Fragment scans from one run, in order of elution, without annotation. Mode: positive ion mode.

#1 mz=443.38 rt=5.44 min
229.0106;0.08
246.1656;0.09
261.1603;0.57
270.2358;0.07
276.1006;0.09
281.3041;0.09
316.2096;0.23
338.1594;0.09
348.2424;0.08
382.2224;0.13
383.1976;0.29
384.4463;0.09
407.1273;0.67
408.2153;0.14
411.3205;0.21
424.4927;0.32
425.1924;1.00
426.3327;0.25

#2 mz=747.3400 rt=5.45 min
371.3486;0.13
562.4467;0.21
579.3680;0.42
580.3888;0.66
598.4509;0.23
622.4111;0.22
639.3932;0.41
640.3710;0.64
653.3830;0.30
654.2833;0.35
658.4177;0.22
667.3898;0.19
668.3591;0.38
709.4188;0.25
710.3989;0.36
727.4337;1.00
728.4242;1.00
729.4257;0.23

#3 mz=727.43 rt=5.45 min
346.2066;0.19
371.1918;0.11
459.2988;0.14
469.2804;0.11
561.4033;0.25
562.5854;0.13
579.3787;0.34
583.5948;0.13
621.4169;0.26
635.2944;0.26
639.4512;0.66
640.4698;0.48
649.2047;0.15
650.3686;0.22
667.3745;0.14
668.5645;0.22
709.4330;1.00
710.4185;0.80

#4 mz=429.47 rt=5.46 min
198.1462;0.04
227.0846;0.07
261.1175;0.15
371.2862;1.00
372.2876;0.30

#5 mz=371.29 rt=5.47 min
198.1544;0.20
341.2534;0.08
355.2980;0.15
356.2921;1.00
357.1953;0.26

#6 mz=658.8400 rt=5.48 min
371.3499;0.08
427.5163;0.08
431.2589;0.18
459.3380;0.09
487.3655;0.14
567.3194;0.07
579.3635;0.32
580.4015;0.19
581.4597;0.19
597.4169;0.77
598.4103;0.43
599.4888;0.12
621.5074;0.09
622.3539;0.08
623.5069;0.08
639.4125;1.00
640.4037;0.58
641.4241;0.42

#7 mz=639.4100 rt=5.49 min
221.0425;0.22
233.1962;0.13
251.2852;0.09
293.3293;0.09
327.0475;0.18
349.0025;0.10
389.7060;0.11
426.9795;0.13
435.4538;0.09
439.1871;0.19
441.3985;0.09
505.2518;0.18
523.3372;0.27
561.5071;0.48
579.4465;1.00
580.6115;0.62
621.4242;0.94
622.5674;0.31

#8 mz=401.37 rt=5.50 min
187.1734;1.00
198.1973;0.18
255.0381;0.26
261.0089;0.51
317.1055;0.21
318.3261;0.18
341.2980;0.94
343.2145;0.85
344.3216;0.26
357.1670;0.21
368.3255;0.21
369.2981;0.97
370.3420;0.51
371.3817;0.51
382.3139;0.23
383.2690;0.96
384.3095;0.26
386.2601;0.18

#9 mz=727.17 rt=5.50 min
353.2552;0.06
381.2058;0.05
409.2657;0.06
427.2665;0.07
431.3108;0.07
469.2499;0.06
487.3480;0.08
501.3898;0.09
561.3918;0.24
579.3570;0.63
597.3607;0.08
621.3891;0.21
635.3654;0.17
639.4344;1.00
649.4819;0.06
657.3309;0.27
667.4399;0.32
709.3830;0.77

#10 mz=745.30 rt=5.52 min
353.3267;0.12
371.3152;0.14
409.2673;0.14
427.3319;0.09
431.3107;0.08
441.3130;0.09
487.3408;0.13
547.4402;0.10
561.4593;0.20
579.3477;0.71
597.4827;0.19
621.4481;0.18
639.4343;0.60
653.3246;0.38
657.4622;0.22
667.3672;0.30
709.4324;0.30
727.4112;1.00

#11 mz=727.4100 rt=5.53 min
371.1955;0.10
377.2275;0.16
427.4081;0.10
457.1900;0.08
499.5187;0.11
505.3776;0.13
523.4867;0.12
557.4095;0.09
561.3196;0.41
579.4250;0.43
621.4210;0.17
635.4473;0.34
638.8066;0.15
639.4891;0.90
649.3844;0.19
657.3402;0.39
667.3545;0.36
709.4840;1.00

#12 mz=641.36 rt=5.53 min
263.0329;0.12
329.3217;0.09
355.3135;0.19
397.2379;0.15
407.3216;0.08
411.2238;0.18
437.3259;0.10
441.3041;0.17
471.2365;0.17
481.2812;0.11
545.4410;0.11
549.3780;0.31
563.4442;0.41
580.4077;0.54
581.4669;0.99
605.3132;0.17
622.4745;0.24
623.3762;1.00

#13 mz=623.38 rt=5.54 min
244.9902;0.06
273.2812;0.10
285.0895;0.08
287.1532;0.11
289.2536;0.09
329.3572;0.07
333.0959;0.07
439.3646;0.06
453.3015;0.10
465.4822;0.06
471.4391;0.15
507.0975;0.22
531.2531;0.51
562.4311;0.31
563.4144;1.00
567.4279;0.11
604.4698;0.07
605.4501;0.30

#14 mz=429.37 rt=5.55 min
198.0665;0.06
227.1764;0.05
261.1276;0.12
371.2775;1.00
372.2744;0.29

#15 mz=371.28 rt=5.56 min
198.0522;0.15
214.1681;0.04
341.2888;0.09
355.4291;0.19
356.2652;1.00
357.3472;0.32

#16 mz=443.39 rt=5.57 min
261.1674;0.57
262.1382;0.09
277.1907;0.10
292.2885;0.10
315.2317;0.09
356.9294;0.11
382.3211;0.11
383.3427;0.27
407.1477;1.00
408.2353;0.09
411.2321;0.17
412.3863;0.11
413.4107;0.09
424.5127;0.22
425.2363;0.73
426.1809;0.16
427.2236;0.12
443.3938;0.43

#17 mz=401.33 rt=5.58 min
155.1251;0.13
187.0969;0.36
215.1969;0.14
255.2955;0.14
261.1975;0.24
283.1225;0.27
285.1695;0.12
341.1538;1.00
342.3337;0.17
344.3213;0.17
345.4278;0.12
357.3466;0.21
358.8952;0.21
365.1344;0.23
369.0337;0.27
371.3730;0.20
372.4060;0.16
383.2022;0.69

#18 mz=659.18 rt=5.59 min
355.3377;0.13
383.3970;0.10
487.2343;0.10
563.3693;0.15
566.5528;0.09
567.4213;0.16
579.4850;0.11
580.3936;0.38
581.3991;0.56
597.3994;0.60
598.4358;0.77
599.4444;0.24
622.3329;0.09
623.3847;0.27
639.4131;0.34
640.4128;0.95
641.4374;1.00
642.4597;0.10

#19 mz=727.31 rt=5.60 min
345.2575;0.06
353.3361;0.07
381.1843;0.04
409.3404;0.05
431.2305;0.08
487.3919;0.05
501.3193;0.08
523.4874;0.05
547.3787;0.04
561.4529;0.16
579.4976;0.59
597.4645;0.07
621.4105;0.21
635.4967;0.22
639.5041;1.00
657.4143;0.31
667.4901;0.24
709.3836;0.66

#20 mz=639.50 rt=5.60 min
215.2130;0.07
375.2827;0.09
399.1229;0.04
429.3943;0.04
431.4483;0.07
561.3536;0.10
579.4539;1.00
611.3228;0.05
621.5082;0.30

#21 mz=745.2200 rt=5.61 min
353.2171;0.08
371.3450;0.13
409.2828;0.12
427.3815;0.09
441.3582;0.09
487.3251;0.11
547.3790;0.10
561.4568;0.21
579.4031;0.67
597.4804;0.21
621.5828;0.13
639.4650;0.58
649.4757;0.10
653.3328;0.32
657.4828;0.18
667.4083;0.22
709.3580;0.26
727.3064;1.00

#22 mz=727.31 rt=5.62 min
286.9642;0.09
301.3610;0.12
353.0181;0.11
361.3566;0.13
377.2058;0.11
399.3212;0.07
423.3780;0.08
501.4128;0.10
561.4385;0.37
565.4651;0.11
579.5395;0.50
621.3712;0.38
635.4611;0.37
639.5016;1.00
649.4781;0.14
667.4529;0.35
671.5292;0.10
709.4448;0.79

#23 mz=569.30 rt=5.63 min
453.2385;0.06
454.3353;0.06
455.2930;1.00
456.2643;0.37
467.2217;0.06
468.2589;0.10
481.3033;0.06
482.2748;0.30
483.2531;0.22
509.2728;0.04
541.2092;0.37
542.3661;0.15

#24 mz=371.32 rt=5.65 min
198.1270;0.15
214.0464;0.05
341.3922;0.07
355.2503;0.15
356.2496;1.00
357.2115;0.29

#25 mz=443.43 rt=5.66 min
229.1054;0.09
261.1469;0.72
313.2540;0.09
355.1745;0.08
357.0297;0.09
381.3181;0.17
382.3190;0.11
383.3791;0.29
385.1421;0.12
396.1801;0.09
407.1327;1.00
408.2090;0.17
410.3673;0.11
411.3255;0.19
424.3457;0.29
425.2187;0.81
426.3527;0.18
429.0589;0.10

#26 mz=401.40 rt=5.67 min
173.1341;0.19
186.1113;0.21
187.0727;1.00
198.1288;0.21
215.0361;0.30
261.2197;0.36
295.2437;0.26
341.2852;0.98
343.2012;0.18
357.3930;0.25
359.2350;0.26
368.3036;0.17
369.2656;0.68
373.3224;0.21
382.4676;0.22
383.3340;0.56
384.3167;0.43
386.3176;0.28

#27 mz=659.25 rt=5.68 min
327.2171;0.09
355.1602;0.10
383.4527;0.12
411.1672;0.13
501.2910;0.11
563.4696;0.21
567.3245;0.17
580.4958;0.22
581.3993;0.46
598.4048;0.59
599.4024;0.28
622.6307;0.15
623.4962;0.21
627.3884;0.19
640.3270;0.76
641.4127;1.00
642.2571;0.17
657.4880;0.13

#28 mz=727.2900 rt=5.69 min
353.2880;0.12
371.3771;0.09
381.3672;0.08
409.4598;0.07
427.3082;0.06
431.3464;0.09
487.3820;0.08
501.2275;0.09
561.3271;0.21
579.4120;0.70
597.4784;0.08
621.3326;0.26
635.4129;0.35
639.3712;1.00
649.4691;0.06
657.4109;0.28
667.5062;0.31
709.3929;0.80

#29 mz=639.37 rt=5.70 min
215.1855;0.04
275.1332;0.04
375.2918;0.06
401.2865;0.05
413.1027;0.05
427.3776;0.05
431.1957;0.12
457.4412;0.07
459.3685;0.04
469.1287;0.07
561.5526;0.07
579.3505;1.00
581.5925;0.05
621.3351;0.17

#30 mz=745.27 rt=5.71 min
353.2700;0.08
371.1886;0.13
409.3370;0.14
427.3333;0.11
441.3580;0.10
487.3497;0.10
522.7407;0.09
547.3576;0.09
561.4897;0.17
579.4252;0.72
597.4883;0.21
621.4255;0.17
639.4276;0.62
653.3481;0.32
657.4697;0.22
667.4487;0.22
709.5018;0.27
727.3691;1.00

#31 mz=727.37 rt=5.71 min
353.3218;0.13
371.4039;0.18
391.1305;0.10
399.3845;0.12
415.1853;0.10
421.2423;0.11
487.3106;0.10
505.4604;0.15
543.3162;0.10
561.5284;0.33
579.3428;0.36
621.4034;0.32
635.4857;0.34
639.3832;1.00
657.3552;0.19
667.4702;0.54
708.9156;0.20
709.5327;0.79

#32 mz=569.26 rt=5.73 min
453.1783;0.05
455.2759;1.00
456.3770;0.28
467.2401;0.04
468.3210;0.09
481.2476;0.07
482.2922;0.34
483.2982;0.19
509.2781;0.06
541.2677;0.36
542.3738;0.10

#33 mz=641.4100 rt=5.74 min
263.2704;0.09
355.2589;0.22
383.4269;0.10
397.3041;0.10
411.3311;0.23
415.3680;0.09
441.3552;0.17
481.2247;0.09
545.4777;0.13
549.4066;0.30
562.3161;0.09
563.4346;0.30
580.4055;0.52
581.4336;0.90
605.1221;0.14
622.5087;0.36
623.3909;1.00
624.4007;0.09

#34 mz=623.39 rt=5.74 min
193.0488;0.10
221.2759;0.07
261.2611;0.08
287.2385;0.08
299.0710;0.08
313.3596;0.08
380.7783;0.06
411.3215;0.06
471.3650;0.11
516.8461;0.06
531.4947;0.40
545.4775;0.21
562.5233;0.08
563.5522;1.00
564.6825;0.10
566.7902;0.08
604.6322;0.08
605.6913;0.17

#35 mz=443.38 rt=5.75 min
261.0892;0.48
316.2557;0.10
340.8229;0.14
356.8016;0.14
358.2632;0.13
371.3967;0.13
383.3221;0.31
384.4301;0.13
385.3246;0.13
401.3629;0.11
407.1192;0.85
408.1335;0.19
411.2836;0.10
413.2727;0.11
424.9772;1.00
426.1134;0.26
427.3865;0.13
443.3793;0.44

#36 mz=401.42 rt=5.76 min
155.1325;0.19
187.1636;0.66
198.0717;0.19
199.2008;0.17
201.0363;0.19
215.0893;0.31
255.1888;0.25
341.2245;0.81
357.2349;0.15
358.3249;0.15
368.2014;0.30
369.2616;0.47
371.1948;0.30
382.3083;0.28
383.2379;1.00
384.3002;0.21
385.3860;0.15
386.2704;0.20

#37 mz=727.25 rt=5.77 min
353.4000;0.08
371.3829;0.09
381.3281;0.08
409.3440;0.10
431.3121;0.10
441.3340;0.07
501.3197;0.07
547.4356;0.07
561.4333;0.25
579.4496;0.67
597.5333;0.09
621.3993;0.28
635.4342;0.57
639.5141;1.00
649.4650;0.08
657.4609;0.29
667.4689;0.31
709.4854;0.85

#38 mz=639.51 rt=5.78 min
375.2823;0.14
399.2308;0.06
431.3893;0.05
469.3956;0.08
485.1551;0.04
523.2941;0.04
561.3528;0.06
579.3985;1.00
581.4313;0.07
621.3980;0.31

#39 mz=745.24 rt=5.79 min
353.2472;0.09
371.3093;0.14
409.3572;0.11
427.3672;0.10
487.2711;0.14
494.5472;0.10
505.3262;0.09
547.2775;0.10
561.4530;0.18
579.3445;0.72
597.5140;0.22
621.4589;0.17
639.3769;0.68
653.4112;0.27
657.5062;0.16
667.4370;0.23
709.3652;0.29
727.3004;1.00

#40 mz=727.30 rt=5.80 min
301.1903;0.07
345.3095;0.08
377.3507;0.15
411.2946;0.08
420.8149;0.08
425.3051;0.08
441.2789;0.12
505.2292;0.10
523.3516;0.08
561.5430;0.24
579.5499;0.55
621.4423;0.29
635.2659;0.26
639.4238;1.00
649.3875;0.16
657.1985;0.17
667.3832;0.38
709.4741;0.98

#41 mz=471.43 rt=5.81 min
215.0702;0.19
257.1339;0.17
266.9212;0.18
271.1225;0.33
313.3765;0.25
332.4031;0.21
356.3520;0.26
411.2514;1.00
412.3544;0.40
413.2780;0.64
435.1701;0.30
436.0984;0.17
438.2887;0.37
439.2688;0.31
440.3377;0.25
443.4204;0.19
452.3482;0.27
453.3127;0.98

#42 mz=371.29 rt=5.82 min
198.1265;0.24
214.2498;0.05
341.3397;0.12
355.3026;0.21
356.2778;1.00
357.2997;0.22

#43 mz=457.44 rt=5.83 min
261.0881;0.17
371.2281;0.11
372.1938;0.09
396.2671;0.12
397.3502;0.27
398.3318;0.11
400.3965;0.08
412.3752;0.07
413.2101;0.11
421.2185;1.00
422.2003;0.30
425.1980;0.20
426.2924;0.09
427.2855;0.09
439.3177;0.44
440.2555;0.26
441.3656;0.13
443.2837;0.07

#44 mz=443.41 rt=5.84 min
261.2115;0.45
303.0211;0.15
381.1736;0.28
382.2307;0.19
383.3208;0.32
384.2922;0.21
385.3853;0.45
386.3455;0.24
397.3023;0.13
407.1680;1.00
408.1994;0.17
410.0497;0.15
411.2965;0.25
413.4296;0.19
425.3159;0.77
426.4349;0.35
427.2286;0.13
428.3752;0.12

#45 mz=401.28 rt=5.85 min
187.0948;0.91
201.1392;0.20
215.0985;0.59
235.1436;0.19
255.1651;0.48
315.3226;0.19
327.1896;0.19
341.2315;0.74
342.3394;0.18
343.2939;0.41
344.2366;0.20
357.2823;0.21
368.1371;0.42
369.2664;0.57
370.2727;0.22
382.3545;0.48
383.1902;1.00
384.2299;0.22

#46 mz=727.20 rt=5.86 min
353.3555;0.07
371.3914;0.07
409.3772;0.10
427.3331;0.07
441.4423;0.06
469.3751;0.06
487.2181;0.06
501.3535;0.10
529.5116;0.06
547.4666;0.07
561.5312;0.19
579.3957;0.58
621.4086;0.29
635.4404;0.68
639.4589;1.00
657.3859;0.30
667.4244;0.37
709.3591;0.72

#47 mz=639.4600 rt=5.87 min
215.2228;0.05
321.2650;0.07
367.0648;0.05
375.3690;0.08
401.2893;0.07
413.1930;0.07
427.2598;0.07
431.3682;0.18
439.1870;0.06
457.3507;0.07
459.3295;0.05
485.4324;0.08
501.5086;0.06
523.6475;0.08
561.4178;0.06
579.3773;1.00
581.6470;0.09
621.4293;0.42

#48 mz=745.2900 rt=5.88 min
353.3061;0.10
371.2693;0.16
409.3138;0.16
427.3276;0.15
441.4424;0.13
487.2576;0.12
561.3864;0.18
579.3907;0.87
597.3618;0.30
621.4146;0.19
639.5237;0.65
649.3914;0.09
653.4202;0.30
657.4842;0.28
667.3602;0.24
709.3913;0.33
726.7763;0.12
727.3869;1.00

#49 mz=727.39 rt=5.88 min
215.1158;0.07
377.3245;0.08
385.4476;0.09
431.2812;0.10
505.3347;0.08
523.2241;0.10
529.2994;0.08
557.4771;0.07
561.4950;0.29
569.3201;0.08
579.3528;0.34
621.4687;0.24
635.3947;0.18
639.5305;0.85
649.4844;0.18
657.6302;0.10
667.4210;0.22
709.5352;1.00

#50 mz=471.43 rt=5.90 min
271.0295;0.23
307.2674;0.27
311.3853;0.45
331.3008;0.29
371.4449;0.27
383.3440;0.26
411.2668;0.88
412.4968;0.23
413.2827;0.96
414.4588;0.31
415.3063;0.24
426.0534;0.24
435.2363;0.36
438.2799;0.24
439.2346;1.00
452.2970;0.38
453.1819;0.66
457.5346;0.37

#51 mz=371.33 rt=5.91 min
198.1860;0.16
214.1601;0.04
341.2294;0.13
355.2308;0.17
356.2207;1.00
357.3228;0.25

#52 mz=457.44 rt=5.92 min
261.1994;0.25
371.3434;0.19
372.2909;0.21
373.4225;0.17
397.3109;0.39
398.3030;0.34
402.2932;0.17
413.3769;0.27
421.2292;1.00
422.2331;0.42
425.2834;0.21
426.4287;0.20
438.4624;0.39
439.1647;0.73
440.2364;0.26
441.2406;0.16
442.2820;0.18
457.4346;0.71

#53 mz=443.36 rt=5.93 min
229.0554;0.25
261.1078;0.17
356.8966;0.30
358.0565;0.13
359.2937;0.30
381.2813;0.14
382.3610;0.17
383.3123;0.52
385.3977;0.96
386.3896;0.25
397.4016;0.15
407.1941;0.78
408.1238;0.14
411.2965;0.16
412.2025;0.12
413.1955;0.12
425.2612;1.00
426.3716;0.13

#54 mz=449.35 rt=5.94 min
132.9869;0.37
149.0069;0.06
151.0599;0.06
176.9872;0.18
221.0794;0.08
239.1746;1.00
247.0027;0.07
248.0157;0.08
255.2287;0.09
299.2700;0.22
343.2185;0.19
355.3487;0.05
361.2975;0.06
371.2274;0.09
405.4100;0.11
416.2731;0.13
417.2892;0.06
431.2977;0.08

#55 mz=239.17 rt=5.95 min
88.9922;0.36
132.9894;1.00
151.0051;0.06
177.0723;0.21
195.0785;0.10
221.1984;0.05

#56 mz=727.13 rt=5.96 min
353.2920;0.07
371.3771;0.13
413.3944;0.08
431.3794;0.13
501.2193;0.09
528.6208;0.07
543.4059;0.07
547.3227;0.14
555.3640;0.08
561.4019;0.25
579.4669;0.63
621.4821;0.19
635.3874;1.00
639.4539;0.99
657.3350;0.23
667.3267;0.25
691.3099;0.12
709.4117;0.82

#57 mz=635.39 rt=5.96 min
221.1421;0.19
267.3196;0.06
286.0909;0.09
289.1548;0.06
301.3001;0.16
307.2366;0.12
317.2301;0.11
323.1348;0.13
339.2869;0.26
351.2363;0.07
361.1883;0.07
383.1110;0.07
469.3331;0.20
487.4180;0.40
529.2148;0.27
547.3203;1.00
557.7324;0.06
617.7094;0.10

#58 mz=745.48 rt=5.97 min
353.2235;0.13
371.2438;0.20
409.3815;0.15
427.3062;0.13
441.3711;0.16
487.3761;0.16
547.4676;0.17
561.3670;0.23
579.3829;0.87
597.4785;0.30
621.4411;0.20
639.3912;0.66
653.3810;0.37
657.5345;0.22
667.3267;0.29
709.4600;0.38
726.7401;0.15
727.4019;1.00

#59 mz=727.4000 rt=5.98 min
260.2546;0.08
301.2796;0.12
377.2480;0.15
439.2537;0.07
469.2986;0.06
495.0255;0.08
505.3359;0.08
519.5322;0.08
543.6033;0.08
561.3315;0.24
579.2528;0.40
621.4156;0.14
635.3255;0.20
639.4856;0.60
649.3614;0.09
657.5170;0.13
667.5692;0.40
709.4677;1.00

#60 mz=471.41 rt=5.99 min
260.9934;0.25
270.9988;0.18
274.3443;0.16
372.4023;0.19
385.3245;0.20
410.2451;0.17
411.3468;0.90
412.2135;0.20
413.2764;0.84
415.3108;0.16
425.4427;0.17
435.3232;0.58
438.1940;0.21
439.2253;0.45
452.3370;0.29
453.3483;1.00
454.3188;0.35
455.3263;0.19

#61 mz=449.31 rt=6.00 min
132.9849;0.33
151.0546;0.04
177.1034;0.19
195.1210;0.04
221.1083;0.09
239.1306;1.00
255.2883;0.12
299.2139;0.21
343.1244;0.20
361.3226;0.05
405.3949;0.14

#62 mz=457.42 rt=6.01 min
261.2183;0.34
315.0338;0.19
316.2604;0.27
370.3307;0.19
384.2844;0.27
397.2584;0.31
398.3824;0.51
399.2109;0.26
411.3393;0.24
413.4192;0.29
421.3434;1.00
422.3828;0.26
424.2130;0.44
425.2065;0.67
426.2330;0.20
438.5270;0.62
439.3209;0.83
440.1965;0.45

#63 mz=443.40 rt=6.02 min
229.2334;0.17
261.2134;0.15
315.0779;0.29
316.1768;0.15
359.2437;0.18
381.1085;0.14
383.2150;0.41
385.3007;0.90
386.4194;0.18
397.4185;0.33
407.0362;0.48
410.2173;0.12
411.2433;0.15
413.3624;0.15
424.1422;0.17
425.1215;1.00
426.1542;0.23
427.1577;0.10

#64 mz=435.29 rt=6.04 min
133.0382;0.36
177.0918;0.12
195.0869;0.04
221.0868;0.09
239.0963;1.00
241.0634;0.05
285.1069;0.20
329.1587;0.22
347.1868;0.05
391.3358;0.09

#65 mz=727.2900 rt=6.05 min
221.2263;0.09
287.1983;0.08
353.1200;0.13
381.3062;0.08
409.4487;0.08
431.3099;0.09
487.3846;0.12
529.3417;0.08
547.2344;0.10
561.4828;0.26
579.4465;0.54
621.5156;0.34
635.4758;0.99
639.3468;1.00
657.3874;0.28
667.5587;0.28
708.8377;0.11
709.4699;0.80

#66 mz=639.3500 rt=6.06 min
227.2211;0.05
255.2034;0.06
285.1548;0.05
291.0687;0.05
371.1794;0.06
375.4011;0.10
381.2850;0.06
409.2597;0.07
427.1760;0.06
431.3737;0.08
523.3648;0.07
559.2270;0.06
561.5269;0.08
579.3830;1.00
581.5984;0.20
583.3213;0.06
596.9525;0.06
621.3859;0.58

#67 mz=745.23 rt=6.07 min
353.2916;0.07
371.3175;0.12
409.3561;0.10
427.3633;0.13
441.2734;0.07
487.2800;0.15
547.3500;0.08
561.2929;0.16
579.4399;0.62
597.4288;0.22
621.4567;0.16
639.4103;0.57
653.2281;0.29
656.6375;0.08
657.4101;0.19
667.3276;0.19
709.3839;0.25
727.4059;1.00

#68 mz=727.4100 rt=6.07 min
261.2428;0.09
345.2450;0.08
377.2628;0.15
409.2838;0.16
421.1975;0.07
431.2512;0.08
457.3339;0.10
459.4217;0.07
523.3003;0.09
557.5212;0.08
561.4507;0.42
579.3339;0.43
635.4073;0.18
638.2103;0.15
639.4786;0.77
649.3044;0.09
667.3992;0.23
709.4238;1.00

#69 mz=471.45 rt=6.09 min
231.2505;0.13
243.1718;0.21
315.1336;0.13
356.1802;0.11
357.7062;0.11
367.2434;0.13
411.3815;0.38
412.2361;0.17
413.2096;0.54
414.1406;0.17
429.4505;0.12
435.2667;0.37
436.3251;0.18
439.2303;0.26
442.3469;0.27
452.4388;0.42
453.2275;0.39
455.2691;1.00

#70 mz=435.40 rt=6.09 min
133.0401;0.40
177.0316;0.17
195.1603;0.06
221.1338;0.11
239.0869;1.00
241.1820;0.05
247.0277;0.05
248.0486;0.05
285.1252;0.20
329.0797;0.19
347.3408;0.05
352.1539;0.05
391.2937;0.09
402.3631;0.05
420.3013;0.09

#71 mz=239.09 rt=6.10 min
88.9106;0.40
133.0865;1.00
151.0607;0.10
177.1230;0.19
195.0123;0.08

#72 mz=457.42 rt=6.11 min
159.9172;0.17
261.1652;0.25
271.0598;0.15
273.1714;0.17
293.2101;0.17
315.2964;0.61
316.2324;0.41
371.3162;0.16
397.3042;0.46
400.4009;0.19
401.0572;0.26
411.4177;0.22
421.2188;1.00
425.3473;0.17
426.2617;0.17
439.2342;0.32
440.3813;0.47
441.2699;0.86

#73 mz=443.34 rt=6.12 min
229.0633;0.42
277.2930;0.12
315.0679;0.22
316.2356;0.56
323.0119;0.21
338.2416;0.11
339.8605;0.23
359.2385;0.21
382.4221;0.16
383.3375;0.28
385.3784;1.00
386.4081;0.41
397.2208;0.34
399.3659;0.12
407.2345;0.52
411.2470;0.14
425.2363;0.56
426.1947;0.12

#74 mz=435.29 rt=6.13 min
133.0376;0.39
151.0971;0.05
177.1474;0.13
195.0978;0.04
221.0899;0.08
239.1424;1.00
241.2010;0.06
285.1519;0.19
329.0867;0.20
347.2914;0.05
391.4311;0.10

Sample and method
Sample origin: Pelagomonas sp.
MS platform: LTQ XL
Study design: Total lipid extracts of five marine eukaryotic phytoplankton cultures were profiled by intact polar lipid mass spectrometry in positive mode. The design compares lipid profiles across different phytoplankton species, with one Pelagomonas culture grown without iron.
Preparation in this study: Total lipid extracts of phytoplankton cultures analysed by LC-MS on an LTQ XL in positive ion mode.
Method: LTQ XL, positive mode
Strain: CCMP1756
Extract: total lipid extract
Medium: iron-free medium
Project: Eukaryotic marine phytoplankton cultures total lipid extracts positive mode
MassIVE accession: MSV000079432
